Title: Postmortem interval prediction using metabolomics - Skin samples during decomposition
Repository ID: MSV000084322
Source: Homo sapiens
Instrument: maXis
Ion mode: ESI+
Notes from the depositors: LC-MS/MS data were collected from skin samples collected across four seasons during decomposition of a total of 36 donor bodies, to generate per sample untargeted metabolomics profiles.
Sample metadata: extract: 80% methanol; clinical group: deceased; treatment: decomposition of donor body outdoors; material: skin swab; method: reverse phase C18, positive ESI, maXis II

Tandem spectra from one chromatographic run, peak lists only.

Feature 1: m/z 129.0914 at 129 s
82.008 | 29; 83.087 | 68; 84.069 | 33; 111.070 | 100; 111.082 | 60; 112.082 | 28

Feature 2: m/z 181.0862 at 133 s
93.074 | 6; 95.051 | 8; 105.030 | 7; 135.046 | 7; 135.081 | 7; 141.956 | 6; 155.053 | 9; 159.957 | 7; 163.079 | 15; 163.111 | 6; 181.083 | 100

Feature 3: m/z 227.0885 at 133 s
78.980 | 8; 95.048 | 14; 105.033 | 19; 109.086 | 12; 113.041 | 14; 127.074 | 18; 135.047 | 13; 139.103 | 10; 140.099 | 13; 149.063 | 11; 150.053 | 10; 153.092 | 18; 167.072 | 17; 167.184 | 12; 178.029 | 12; 178.060 | 21; 183.086 | 10; 193.082 | 11; 194.069 | 10; 205.061 | 20; 208.060 | 12; 209.088 | 26; 210.103 | 14; 211.108 | 7; 213.041 | 8; 225.081 | 8; 225.143 | 11; 227.085 | 100

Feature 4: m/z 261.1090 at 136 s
91.055 | 6; 97.029 | 7; 110.060 | 6; 117.062 | 8; 137.823 | 2; 137.974 | 5; 153.092 | 4; 165.014 | 4; 175.098 | 6; 179.076 | 6; 181.080 | 4; 183.173 | 5; 184.145 | 5; 185.076 | 5; 197.115 | 4; 199.096 | 7; 209.110 | 3; 210.111 | 5; 213.038 | 6; 219.055 | 3; 242.103 | 6; 243.171 | 5; 249.021 | 3; 249.121 | 7; 257.017 | 4; 261.109 | 100

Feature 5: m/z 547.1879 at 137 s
233.076 | 18; 234.073 | 7; 251.113 | 5; 337.106 | 100; 338.108 | 21; 339.116 | 5; 527.476 | 4

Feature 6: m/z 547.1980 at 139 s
233.082 | 23; 337.103 | 100; 338.104 | 17; 365.149 | 4

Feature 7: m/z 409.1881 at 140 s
181.053 | 1; 181.125 | 1; 193.052 | 2; 211.851 | 2; 213.106 | 1; 223.097 | 1; 225.059 | 1; 226.102 | 1; 233.034 | 1; 233.081 | 1; 234.012 | 1; 239.081 | 1; 241.136 | 3; 251.124 | 1; 261.065 | 1; 262.979 | 1; 265.136 | 1; 286.984 | 1; 293.089 | 1; 339.207 | 1; 347.048 | 2; 349.148 | 1; 357.193 | 1; 357.224 | 1; 368.114 | 1; 369.020 | 1; 375.146 | 1; 389.084 | 1; 391.151 | 2; 391.190 | 18; 392.149 | 1; 392.207 | 4; 403.080 | 2; 406.104 | 2; 407.193 | 2; 409.188 | 100

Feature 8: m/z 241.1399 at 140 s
94.073 | 4; 97.064 | 5; 101.054 | 2; 112.960 | 6; 113.055 | 6; 125.065 | 6; 162.966 | 2; 163.066 | 10; 163.109 | 5; 167.051 | 4; 170.974 | 7; 177.117 | 1; 179.062 | 6; 179.111 | 4; 181.026 | 7; 181.123 | 2; 195.034 | 4; 195.084 | 5; 197.034 | 6; 201.186 | 5; 205.158 | 5; 207.126 | 5; 219.180 | 5; 221.003 | 5; 223.116 | 13; 223.135 | 14; 224.999 | 1; 235.007 | 2; 235.074 | 4; 241.142 | 100

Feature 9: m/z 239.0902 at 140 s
83.079 | 7; 105.036 | 14; 117.083 | 6; 139.108 | 5; 155.104 | 11; 157.085 | 6; 163.069 | 26; 164.004 | 1; 164.074 | 4; 193.078 | 5; 193.121 | 1; 194.078 | 4; 205.129 | 3; 217.073 | 10; 223.145 | 5; 239.087 | 100

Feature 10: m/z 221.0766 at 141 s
161.999 | 13; 189.057 | 11; 198.962 | 13; 203.058 | 36; 221.076 | 100

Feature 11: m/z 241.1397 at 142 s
96.080 | 13; 105.028 | 12; 111.048 | 12; 127.017 | 12; 127.111 | 12; 135.075 | 12; 137.098 | 10; 158.021 | 16; 177.092 | 11; 181.038 | 8; 181.089 | 9; 183.175 | 17; 194.086 | 18; 195.086 | 22; 195.111 | 13; 197.041 | 10; 207.125 | 14; 216.062 | 15; 219.192 | 7; 223.079 | 12; 223.127 | 12; 225.112 | 17; 241.139 | 100

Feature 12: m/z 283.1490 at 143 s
93.071 | 34; 95.084 | 46; 97.066 | 58; 99.041 | 53; 105.036 | 97; 125.096 | 36; 133.027 | 32; 157.121 | 37; 163.064 | 56; 181.988 | 46; 183.107 | 72; 187.119 | 34; 189.092 | 84; 195.021 | 59; 195.062 | 42; 196.173 | 34; 207.086 | 35; 211.020 | 51; 217.072 | 37; 220.119 | 59; 237.080 | 39; 243.057 | 44; 247.211 | 46; 251.066 | 33; 258.983 | 40; 261.062 | 100; 262.039 | 44; 265.108 | 48; 265.136 | 59; 265.257 | 49; 266.252 | 40; 267.087 | 37; 277.047 | 72; 281.065 | 62; 281.135 | 80; 281.173 | 60

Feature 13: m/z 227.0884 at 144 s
95.090 | 4; 96.090 | 5; 105.036 | 5; 112.043 | 6; 123.040 | 8; 125.059 | 4; 126.027 | 5; 127.075 | 4; 136.114 | 5; 139.967 | 5; 149.065 | 7; 149.093 | 5; 151.076 | 6; 153.057 | 6; 155.074 | 10; 163.106 | 6; 167.057 | 6; 167.107 | 5; 173.087 | 4; 174.136 | 4; 175.112 | 4; 181.050 | 16; 181.124 | 6; 182.135 | 6; 199.061 | 10; 207.041 | 4; 209.029 | 5; 209.056 | 6; 209.074 | 8; 209.101 | 9; 209.131 | 6; 209.160 | 4; 210.104 | 5; 217.077 | 4; 225.024 | 4; 227.089 | 100

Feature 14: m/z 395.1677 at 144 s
143.002 | 5; 149.065 | 4; 181.052 | 5; 207.098 | 12; 208.973 | 5; 209.032 | 11; 209.077 | 100; 210.081 | 16; 211.097 | 5; 393.146 | 10; 393.207 | 24

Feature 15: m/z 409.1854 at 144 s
109.029 | 5; 127.031 | 2; 167.103 | 3; 169.067 | 4; 181.082 | 3; 197.090 | 2; 209.055 | 4; 209.077 | 7; 212.887 | 3; 215.057 | 3; 221.055 | 3; 221.084 | 2; 223.095 | 8; 225.097 | 3; 225.114 | 3; 235.076 | 3; 249.057 | 3; 249.155 | 2; 251.129 | 3; 254.136 | 2; 261.063 | 8; 281.096 | 3; 319.128 | 5; 333.242 | 4; 361.126 | 3; 365.111 | 3; 366.051 | 2; 367.109 | 3; 389.103 | 3; 390.104 | 2; 391.192 | 3; 394.171 | 3; 401.054 | 2; 407.081 | 4; 407.189 | 31; 409.184 | 100

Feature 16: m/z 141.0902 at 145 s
95.046 | 19; 95.083 | 15; 97.063 | 16; 105.070 | 20; 123.081 | 29; 141.093 | 100

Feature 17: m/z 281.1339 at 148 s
107.079 | 5; 141.108 | 3; 149.097 | 4; 155.111 | 5; 163.047 | 4; 163.067 | 6; 165.092 | 8; 169.114 | 4; 175.148 | 4; 188.985 | 4; 193.170 | 3; 195.176 | 4; 198.046 | 5; 204.053 | 4; 207.092 | 3; 209.196 | 5; 214.105 | 4; 215.031 | 4; 225.104 | 4; 227.209 | 5; 231.043 | 5; 237.029 | 5; 239.054 | 5; 247.225 | 4; 247.249 | 4; 251.117 | 4; 260.082 | 4; 261.156 | 5; 262.110 | 7; 263.130 | 5; 265.097 | 4; 265.136 | 27; 265.257 | 7; 279.088 | 7; 279.167 | 4; 281.135 | 100

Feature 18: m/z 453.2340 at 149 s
151.037 | 5; 169.041 | 6; 173.069 | 5; 177.057 | 6; 209.088 | 10; 211.085 | 7; 225.073 | 8; 231.047 | 6; 233.077 | 9; 235.087 | 5; 253.097 | 5; 265.134 | 6; 267.047 | 7; 267.153 | 6; 271.044 | 6; 279.142 | 6; 281.137 | 7; 281.173 | 6; 283.143 | 6; 295.074 | 8; 296.093 | 5; 315.074 | 7; 324.193 | 5; 331.097 | 6; 331.129 | 13; 351.213 | 4; 353.069 | 7; 391.199 | 5; 417.117 | 5; 435.139 | 6; 435.235 | 13; 436.192 | 7; 437.211 | 6; 451.153 | 7; 451.216 | 41; 453.230 | 100

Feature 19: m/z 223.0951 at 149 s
95.091 | 35; 124.010 | 24; 137.089 | 24; 139.110 | 9; 149.064 | 31; 163.099 | 26; 177.058 | 25; 179.089 | 22; 193.048 | 37; 205.087 | 27; 207.043 | 32; 207.098 | 33; 207.148 | 20; 208.247 | 8; 215.008 | 35; 223.094 | 100

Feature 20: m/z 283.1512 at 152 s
95.089 | 6; 103.073 | 5; 121.110 | 3; 123.050 | 7; 135.081 | 4; 137.050 | 3; 140.114 | 3; 153.129 | 4; 163.145 | 5; 165.149 | 6; 177.079 | 5; 178.079 | 4; 179.057 | 4; 181.040 | 6; 182.155 | 4; 193.034 | 5; 195.175 | 5; 197.056 | 3; 209.192 | 3; 218.072 | 4; 222.992 | 4; 223.236 | 4; 231.084 | 3; 233.106 | 3; 238.077 | 3; 244.052 | 4; 247.239 | 3; 264.234 | 3; 265.046 | 4; 265.140 | 17; 265.255 | 10; 266.136 | 4; 266.262 | 5; 267.153 | 5; 281.136 | 25; 283.150 | 100

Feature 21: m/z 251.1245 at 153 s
95.076 | 8; 95.090 | 8; 97.030 | 8; 107.082 | 5; 109.021 | 5; 166.117 | 3; 173.131 | 6; 181.124 | 6; 183.100 | 11; 187.106 | 6; 191.025 | 6; 191.118 | 2; 195.075 | 8; 205.099 | 9; 206.087 | 7; 207.081 | 6; 207.117 | 7; 209.067 | 3; 211.135 | 3; 216.103 | 7; 221.085 | 9; 222.056 | 5; 233.123 | 8; 233.197 | 6; 235.064 | 6; 235.087 | 4; 237.038 | 7; 245.088 | 4; 247.054 | 9; 249.027 | 7; 251.121 | 100

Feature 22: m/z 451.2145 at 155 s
75.036 | 2; 97.097 | 2; 105.039 | 2; 137.020 | 2; 160.039 | 2; 179.037 | 2; 181.029 | 2; 195.082 | 2; 209.119 | 2; 215.114 | 2; 223.211 | 2; 225.065 | 2; 233.118 | 3; 239.077 | 2; 247.118 | 2; 251.121 | 3; 263.145 | 2; 266.111 | 2; 267.177 | 3; 287.147 | 3; 288.070 | 2; 296.101 | 2; 307.118 | 3; 317.135 | 2; 329.142 | 2; 345.144 | 2; 347.152 | 3; 393.207 | 13; 394.182 | 2; 394.218 | 2; 414.098 | 2; 421.173 | 2; 431.180 | 2; 435.209 | 2; 449.215 | 2; 451.211 | 100

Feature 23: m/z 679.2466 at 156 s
337.103 | 62; 338.105 | 13; 365.133 | 100; 366.093 | 5; 366.138 | 27; 367.131 | 5

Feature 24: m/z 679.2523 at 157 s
337.106 | 52; 338.108 | 14; 365.134 | 100; 366.133 | 11; 367.140 | 6; 367.180 | 4

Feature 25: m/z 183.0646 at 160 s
95.082 | 33; 106.079 | 24; 107.081 | 19; 121.103 | 24; 122.978 | 44; 123.039 | 18; 130.968 | 37; 137.063 | 29; 137.097 | 49; 155.057 | 25; 155.100 | 26; 158.956 | 22; 159.969 | 100; 160.077 | 26; 165.092 | 23

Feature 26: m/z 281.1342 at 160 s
81.066 | 6; 93.070 | 6; 94.070 | 9; 95.045 | 5; 105.015 | 6; 105.035 | 5; 123.121 | 5; 145.063 | 6; 149.124 | 6; 152.100 | 5; 159.038 | 6; 165.057 | 6; 165.087 | 6; 170.129 | 5; 179.019 | 7; 183.094 | 7; 189.093 | 7; 194.086 | 8; 195.070 | 7; 207.106 | 5; 211.038 | 7; 217.075 | 7; 221.084 | 8; 223.134 | 9; 245.138 | 6; 247.132 | 7; 247.215 | 6; 249.044 | 5; 263.071 | 5; 263.132 | 7; 263.220 | 7; 265.160 | 6; 269.065 | 8; 277.107 | 7; 279.126 | 5; 281.133 | 100

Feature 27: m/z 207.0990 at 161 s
105.033 | 4; 118.066 | 7; 119.085 | 4; 127.104 | 1; 133.101 | 5; 149.062 | 3; 161.094 | 7; 163.063 | 2; 191.119 | 4; 191.145 | 3; 204.005 | 5; 207.098 | 100

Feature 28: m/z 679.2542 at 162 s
267.125 | 5; 337.106 | 55; 338.103 | 10; 365.134 | 100; 366.142 | 27; 367.134 | 5

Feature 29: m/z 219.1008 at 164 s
93.116 | 2; 105.037 | 5; 131.011 | 3; 141.064 | 6; 144.067 | 7; 158.050 | 3; 159.064 | 5; 161.064 | 4; 162.049 | 6; 168.061 | 4; 169.045 | 5; 174.072 | 20; 177.061 | 5; 186.051 | 6; 189.037 | 4; 189.091 | 27; 191.086 | 5; 191.109 | 12; 194.984 | 1; 197.033 | 4; 201.096 | 8; 202.088 | 4; 215.024 | 5; 219.098 | 100

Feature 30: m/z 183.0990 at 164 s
85.060 | 36; 93.065 | 40; 97.954 | 46; 109.060 | 19; 125.047 | 17; 155.063 | 37; 159.936 | 35; 159.969 | 100; 165.089 | 35; 165.131 | 43; 167.084 | 11
